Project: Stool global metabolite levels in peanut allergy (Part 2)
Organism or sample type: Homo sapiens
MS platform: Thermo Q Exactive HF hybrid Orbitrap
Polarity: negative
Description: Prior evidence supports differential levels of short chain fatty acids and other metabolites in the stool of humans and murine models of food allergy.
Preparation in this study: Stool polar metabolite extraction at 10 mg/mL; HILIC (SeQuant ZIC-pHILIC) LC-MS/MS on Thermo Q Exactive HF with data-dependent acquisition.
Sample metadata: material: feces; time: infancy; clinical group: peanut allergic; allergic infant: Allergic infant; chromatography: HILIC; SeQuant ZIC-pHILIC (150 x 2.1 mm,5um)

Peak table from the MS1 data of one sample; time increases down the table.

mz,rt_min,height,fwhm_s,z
143.0706,3.89,4.4e4,22,-
300.3527,3.92,1.0e5,13,-
236.0560,3.92,9.4e4,44,-
207.0674,3.92,7.7e4,30,2
101.0233,3.92,5.7e4,33,-
266.6497,3.95,1.1e5,30,2
127.0505,3.95,7.8e4,12,-
123.9014,3.95,5.9e4,17,-
236.0566,3.98,8.3e4,18,-
453.3220,3.98,7.5e4,52,1
92.0203,3.98,5.7e4,17,-
243.0459,3.98,4.9e4,28,-
91.0053,3.98,4.8e4,26,-
74.9895,4.00,6.9e4,18,-
111.0191,4.00,6.2e4,12,-
101.0776,4.03,2.8e5,12,-
172.9910,4.03,6.0e4,13,-
261.5635,4.06,3.5e5,42,-
172.1167,4.06,8.1e4,10,-
326.0991,4.06,8.1e4,53,-
92.0206,4.06,8.0e4,30,-
114.0552,4.06,4.5e4,31,-
166.0537,4.08,2.1e5,62,-
74.9897,4.08,4.6e4,17,-
189.0764,4.11,3.3e5,13,-
101.0414,4.14,1.0e5,5,-
109.0282,4.14,8.9e4,13,-
115.0755,4.14,8.4e4,16,-
362.1455,4.14,5.1e4,35,-
109.0397,4.14,4.9e4,16,-
273.0339,4.17,3.0e5,33,-
221.0665,4.17,2.0e5,58,1
253.0714,4.17,5.5e4,15,-
132.0480,4.17,4.9e4,13,-
211.0833,4.19,1.4e5,45,-
262.0600,4.19,9.1e4,49,-
151.0394,4.19,4.5e4,11,-
148.0395,4.19,4.4e4,20,-
109.0286,4.22,1.0e5,16,-
92.0576,4.22,8.4e4,29,-
146.0242,4.22,6.7e4,20,-
116.0708,4.25,1.0e5,39,-
189.0381,4.25,7.3e4,33,-
88.0394,4.25,7.3e4,51,-
483.3327,4.25,6.3e4,47,-
190.0538,4.27,2.3e5,45,-
127.0758,4.27,1.3e5,7,-
115.0756,4.27,8.9e4,16,-
262.0650,4.27,5.3e4,13,-
114.9354,4.27,5.3e4,23,-
171.1386,4.27,5.2e4,34,-
101.0237,4.27,5.2e4,20,-
111.0191,4.27,5.1e4,35,-
132.0482,4.27,4.5e4,18,-
106.0399,4.30,2.5e5,13,-
180.0153,4.30,2.0e5,29,-
215.1397,4.30,5.8e4,54,-
134.0463,4.30,5.6e4,18,-
83.0240,4.30,5.5e4,7,-
345.1555,4.30,5.0e4,10,-
92.0205,4.30,4.5e4,24,-
148.0398,4.30,4.5e4,16,-
300.3515,4.33,2.4e5,21,-
136.0478,4.33,1.6e5,26,-
307.0670,4.33,1.2e5,48,1
98.0237,4.33,7.5e4,30,-
107.0353,4.33,6.7e4,5,-
109.0399,4.33,6.3e4,11,-
91.0391,4.36,6.3e4,34,-
187.0245,4.36,4.8e4,13,-
122.0320,4.39,5.9e4,13,-
241.6016,4.39,5.4e4,24,-
100.8190,4.39,5.3e4,26,-
101.3013,4.39,5.1e4,10,-
103.9980,4.39,5.1e4,50,-
116.9277,4.39,5.0e4,13,-
96.9687,4.41,6.7e4,56,-
196.7391,4.41,4.6e4,31,-
139.0393,4.44,1.2e5,25,-
144.0448,4.44,7.5e4,40,-
134.0466,4.44,4.5e4,12,-
103.0640,4.47,1.1e5,23,-
164.8993,4.47,1.1e5,13,-
162.9023,4.50,1.8e5,13,-
99.0440,4.50,6.3e4,33,-
151.0228,4.50,5.0e4,30,-
94.0287,4.50,4.5e4,23,-
144.9747,4.52,2.3e5,59,-
259.0823,4.52,1.3e5,41,-
130.0866,4.52,9.3e4,37,-
91.0388,4.52,6.8e4,16,-
94.0289,4.52,5.3e4,15,-
159.0849,4.52,4.7e4,21,-
164.8995,4.54,7.0e4,9,-
462.1885,4.54,4.9e4,23,-
109.0398,4.54,4.9e4,13,-
92.0577,4.54,4.4e4,10,-
75.0076,4.57,1.4e5,19,-
115.0756,4.57,1.2e5,16,-
116.9336,4.57,6.0e4,13,-
111.0192,4.57,5.9e4,25,-
83.0239,4.57,5.6e4,32,-
269.0596,4.57,4.7e4,12,-
246.0075,4.57,4.5e4,15,-
380.1349,4.60,1.6e5,30,-
123.9012,4.60,7.9e4,14,-
150.0305,4.60,5.5e4,22,-
175.0608,4.60,5.1e4,37,-
411.0929,4.60,4.8e4,34,-
223.0937,4.60,4.7e4,15,-
304.0785,4.62,1.7e5,27,-
118.0582,4.62,1.1e5,17,-
127.0393,4.62,9.2e4,10,-
116.0708,4.62,8.1e4,10,-
144.0448,4.62,6.1e4,17,-
474.2454,4.62,5.4e4,18,-
157.0499,4.62,5.0e4,8,-
303.1705,4.62,4.8e4,34,-
189.0301,4.64,2.4e5,37,-
173.0450,4.64,1.9e5,38,-
114.9355,4.64,1.5e5,20,-
116.9338,4.64,6.6e4,14,-
87.0076,4.64,4.9e4,28,-
161.0449,4.64,4.5e4,57,-
131.0341,4.64,4.4e4,10,-
343.1987,4.64,4.4e4,42,-
402.1490,4.64,4.4e4,33,-
161.0813,4.66,9.4e4,62,-
123.9014,4.66,8.9e4,14,-
117.0780,4.66,4.8e4,17,-
511.2846,4.68,7.6e4,41,-
117.0313,4.68,4.9e4,10,-
129.0549,4.70,7.1e4,40,-
92.0206,4.70,5.6e4,20,-
99.0443,4.70,5.0e4,37,-
228.1068,4.70,4.4e4,45,-
381.2281,4.73,1.7e5,40,1
198.0403,4.73,1.5e5,21,-
285.0726,4.73,1.4e5,22,-
181.0712,4.73,6.1e4,37,-
153.0664,4.73,6.0e4,36,-
189.0403,4.73,4.7e4,10,-
487.2848,4.73,4.6e4,17,-
245.0930,4.75,2.5e5,41,-
231.5875,4.75,1.7e5,32,2
202.1080,4.75,1.5e5,57,-
227.1397,4.75,1.1e5,124,-
424.1806,4.75,1.1e5,80,-
257.0665,4.75,8.3e4,36,-
198.0771,4.75,8.0e4,28,-
298.1406,4.75,7.2e4,72,-
116.0708,4.75,6.9e4,23,-
318.0727,4.75,6.8e4,21,-
282.0618,4.75,4.8e4,36,-
255.0509,4.78,1.2e5,25,-
176.0382,4.78,1.1e5,30,-
139.0394,4.78,1.0e5,15,-
207.0675,4.78,8.5e4,25,-
236.0926,4.78,6.5e4,53,-
91.0389,4.78,5.4e4,13,-
325.1403,4.78,5.2e4,37,-
166.0538,4.80,2.3e5,25,-
101.0777,4.80,9.5e4,13,-
464.1820,4.80,6.2e4,35,-
117.0321,4.80,5.7e4,27,-
142.0502,4.80,4.5e4,20,-
125.0098,4.83,7.9e4,27,-
113.0234,4.83,6.4e4,10,-
96.9688,4.83,6.3e4,39,-
298.1417,4.83,5.3e4,10,-
401.1452,4.86,1.9e5,40,-
118.0583,4.86,9.1e4,13,-
138.0553,4.86,4.5e4,10,-
145.0500,4.88,3.5e5,30,-
110.0716,4.88,8.5e4,23,-
263.0728,4.88,5.0e4,41,-
143.1071,4.90,1.5e5,100,-
127.0393,4.90,1.5e5,22,-
142.0501,4.90,7.3e4,19,-
195.0658,4.90,5.8e4,34,-
236.0983,4.92,3.8e5,48,-
509.2688,4.92,1.4e5,33,-
115.0756,4.92,9.8e4,16,-
206.5572,4.92,9.1e4,53,-
101.0235,4.92,8.1e4,38,-
186.0767,4.92,7.6e4,50,-
102.0633,4.92,5.4e4,9,-
125.0238,4.92,5.0e4,13,-
91.0389,4.92,4.9e4,25,-
128.0346,4.92,4.8e4,23,-
73.0284,4.95,3.8e5,22,-
106.0401,4.95,2.0e5,14,-
252.0876,4.95,1.9e5,40,1
285.1707,4.95,1.6e5,52,-
131.0342,4.95,9.8e4,26,-
99.0077,4.95,6.1e4,30,-
302.1723,4.95,5.7e4,38,-
185.0675,4.95,5.6e4,19,-
119.0341,4.95,5.2e4,16,-
151.0507,4.97,3.0e5,20,-
75.0440,4.97,6.2e4,16,-
201.1240,5.00,1.9e5,48,-
243.1345,5.00,1.0e5,52,-
125.0089,5.00,7.9e4,20,-
102.0549,5.00,6.4e4,13,-
241.0718,5.00,6.3e4,48,-
228.0911,5.00,6.1e4,49,-
198.0772,5.00,5.4e4,10,-
330.1758,5.00,5.3e4,16,-
111.0191,5.00,5.3e4,19,-
200.0558,5.00,5.2e4,19,-
124.0395,5.00,5.1e4,13,-
172.1085,5.00,4.8e4,18,-
261.0880,5.02,1.0e5,43,-
244.6144,5.02,5.8e4,28,-
107.0355,5.02,4.9e4,13,-
109.0398,5.02,4.5e4,26,-
272.1253,5.05,2.5e5,31,1
375.1772,5.05,1.4e5,58,1
194.0455,5.05,6.7e4,22,-
349.0775,5.05,6.1e4,34,-
125.0237,5.05,5.8e4,32,-
269.1032,5.05,4.9e4,46,-
142.0504,5.07,6.8e4,24,-
102.0552,5.07,5.3e4,21,-
143.0707,5.07,5.1e4,32,-
262.5713,5.09,3.0e5,51,-
87.0290,5.09,2.6e5,12,-
113.0347,5.09,2.3e5,25,-
268.1315,5.09,1.9e5,25,2
192.5820,5.09,1.8e5,54,-
273.0980,5.09,1.2e5,53,-
115.0391,5.09,1.1e5,22,-
131.0344,5.09,9.1e4,9,-
115.0755,5.09,8.1e4,21,-
386.1720,5.09,8.0e4,49,-
243.0449,5.09,6.9e4,29,2
338.0880,5.09,6.3e4,28,-
170.0817,5.09,5.2e4,33,-
172.0610,5.09,4.5e4,34,-
196.0611,5.12,1.3e5,27,-
193.9946,5.12,1.2e5,21,-
231.1347,5.12,1.2e5,53,-
488.2405,5.12,1.2e5,35,-
113.0236,5.12,7.1e4,19,-
89.0481,5.12,5.1e4,21,-
537.2707,5.12,4.6e4,21,-
269.0666,5.12,4.6e4,37,-
141.0550,5.14,3.3e5,30,1
275.1126,5.14,9.4e4,29,-
336.0935,5.14,5.9e4,10,-
121.0286,5.17,1.2e5,34,-
210.1246,5.17,1.2e5,29,-
129.0298,5.17,8.5e4,10,-
280.1190,5.17,5.8e4,49,-
134.0533,5.17,4.7e4,13,-
473.2040,5.19,1.2e5,50,-
243.1825,5.19,7.5e4,11,2
203.0557,5.19,6.6e4,32,-
193.0837,5.19,5.7e4,34,-
234.0769,5.19,5.6e4,22,-
146.0276,5.19,5.3e4,12,-
95.9790,5.19,4.8e4,40,-
168.0297,5.19,4.5e4,42,-
301.1655,5.22,1.2e5,37,-
263.0677,5.22,1.1e5,50,-
202.0717,5.22,1.1e5,30,-
220.0647,5.22,5.2e4,21,-
328.1512,5.24,9.0e4,48,-
129.0298,5.24,7.7e4,8,-
115.0392,5.27,1.7e5,27,-
243.0469,5.27,7.1e4,25,-
141.0186,5.27,5.5e4,25,-
123.9011,5.27,4.8e4,29,-
249.0964,5.27,4.5e4,36,-
269.1393,5.29,3.0e5,29,2
138.0553,5.29,2.2e5,28,-
106.0401,5.29,1.3e5,15,-
117.0548,5.29,1.3e5,9,-
236.6002,5.29,8.5e4,34,-
539.2860,5.29,8.2e4,23,-
179.0377,5.29,6.5e4,17,-
253.0591,5.29,5.6e4,21,-
254.1274,5.29,5.4e4,30,-
399.1883,5.29,5.3e4,55,-
253.2046,5.29,4.8e4,17,-
71.0127,5.29,4.7e4,47,-
240.0357,5.29,4.6e4,12,-
244.1126,5.32,2.1e5,43,1
133.9911,5.32,1.5e5,19,-
207.0770,5.32,1.1e5,20,-
490.2403,5.32,1.0e5,53,-
205.0350,5.32,9.9e4,29,-
114.9354,5.32,6.8e4,37,-
116.0705,5.32,6.7e4,13,-
133.9907,5.35,1.9e5,9,-
134.0464,5.35,6.4e4,11,-
152.0823,5.35,6.2e4,14,-
113.0234,5.37,8.2e4,20,-
179.0443,5.37,6.2e4,33,-
89.0484,5.37,5.8e4,25,-
220.0840,5.37,5.7e4,13,-
376.0929,5.37,5.5e4,16,-
271.1299,5.37,4.9e4,19,-
319.6632,5.37,4.5e4,11,-
330.0516,5.37,4.5e4,13,-
304.1224,5.37,4.4e4,25,-
246.1345,5.40,3.0e5,44,1
123.0272,5.40,2.6e5,23,-
184.0610,5.40,2.4e5,35,-
144.0660,5.40,2.2e5,30,-
283.1552,5.40,1.9e5,31,-
177.0400,5.40,9.7e4,17,-
165.0551,5.40,9.3e4,25,-
131.0436,5.40,8.8e4,15,-
188.0559,5.40,8.3e4,42,-
164.0712,5.40,8.2e4,40,-
459.2533,5.40,8.2e4,20,-
359.1573,5.40,6.9e4,41,-
141.0186,5.40,5.6e4,17,-
224.0562,5.40,5.5e4,35,-
263.1150,5.40,5.1e4,12,-
241.1078,5.40,4.6e4,13,-
177.7705,5.40,4.5e4,14,-
98.0238,5.40,4.4e4,17,-
479.2259,5.40,4.4e4,12,-
357.1011,5.42,2.5e5,30,1
175.0242,5.42,1.4e5,17,-
179.0379,5.42,1.2e5,21,-
122.0484,5.42,9.7e4,26,-
121.9999,5.42,7.4e4,21,-
85.0284,5.42,6.5e4,37,-
171.1385,5.42,5.7e4,65,-
92.0205,5.42,5.2e4,49,-
151.0393,5.42,4.5e4,16,-
291.6539,5.42,4.5e4,19,-
139.0029,5.46,2.1e5,26,-
177.0222,5.46,2.0e5,25,-
284.1253,5.46,1.3e5,59,-
207.0772,5.46,9.9e4,13,-
250.1041,5.46,8.9e4,39,-
249.0992,5.46,6.8e4,22,-
128.0708,5.46,4.8e4,11,-
177.0764,5.49,3.3e5,23,-
434.1314,5.49,1.2e5,21,-
553.1605,5.49,9.1e4,15,1
88.0394,5.49,6.4e4,33,-
393.1277,5.49,6.1e4,12,-
288.1564,5.49,6.0e4,54,-
185.0088,5.49,5.8e4,17,-
171.0658,5.49,5.3e4,15,-
227.0669,5.51,2.9e5,21,-
178.5482,5.51,2.4e5,26,-
352.0882,5.51,1.2e5,25,-
252.0661,5.51,1.1e5,30,-
222.0440,5.51,1.1e5,26,-
217.0714,5.51,9.2e4,39,-
291.1525,5.51,9.0e4,22,-
195.0021,5.51,8.9e4,25,-
567.3176,5.51,5.4e4,23,-
116.0709,5.51,5.2e4,20,-
191.0557,5.51,5.0e4,21,-
153.0663,5.51,4.9e4,34,-
125.0348,5.53,1.3e5,14,-
113.0348,5.53,6.8e4,28,-
169.7703,5.53,5.1e4,18,-
94.0287,5.53,4.8e4,17,-
624.3390,5.55,1.6e5,23,1
115.0756,5.55,1.0e5,29,-
175.0971,5.55,6.3e4,25,-
141.0550,5.55,6.0e4,15,-
229.0988,5.55,6.0e4,10,-
283.6568,5.55,5.7e4,23,-
453.1629,5.55,5.2e4,13,-
329.0779,5.55,5.1e4,12,-
290.0631,5.55,4.6e4,14,-
183.7741,5.55,4.6e4,4,-
381.1922,5.55,4.5e4,20,-
130.0865,5.58,1.6e5,23,-
169.0984,5.58,1.1e5,36,3
377.1213,5.58,8.9e4,24,-
358.1693,5.58,7.8e4,36,-
254.1519,5.58,7.6e4,21,-
157.0500,5.58,7.3e4,21,-
307.1034,5.58,6.6e4,39,-
239.1036,5.58,5.3e4,20,-
164.0639,5.58,4.4e4,13,-
166.0502,5.60,9.1e4,18,-
181.0499,5.60,8.6e4,26,-
485.1522,5.60,6.8e4,23,-
526.2516,5.60,5.8e4,28,-
229.0713,5.60,5.6e4,23,-
171.0385,5.60,5.0e4,20,-
483.1369,5.60,4.9e4,16,-
289.0061,5.62,1.4e5,26,-
196.0491,5.62,1.1e5,26,-
249.0964,5.62,9.1e4,29,-
173.0925,5.62,6.7e4,25,-
277.1187,5.62,6.6e4,25,-
255.1144,5.62,5.7e4,8,-
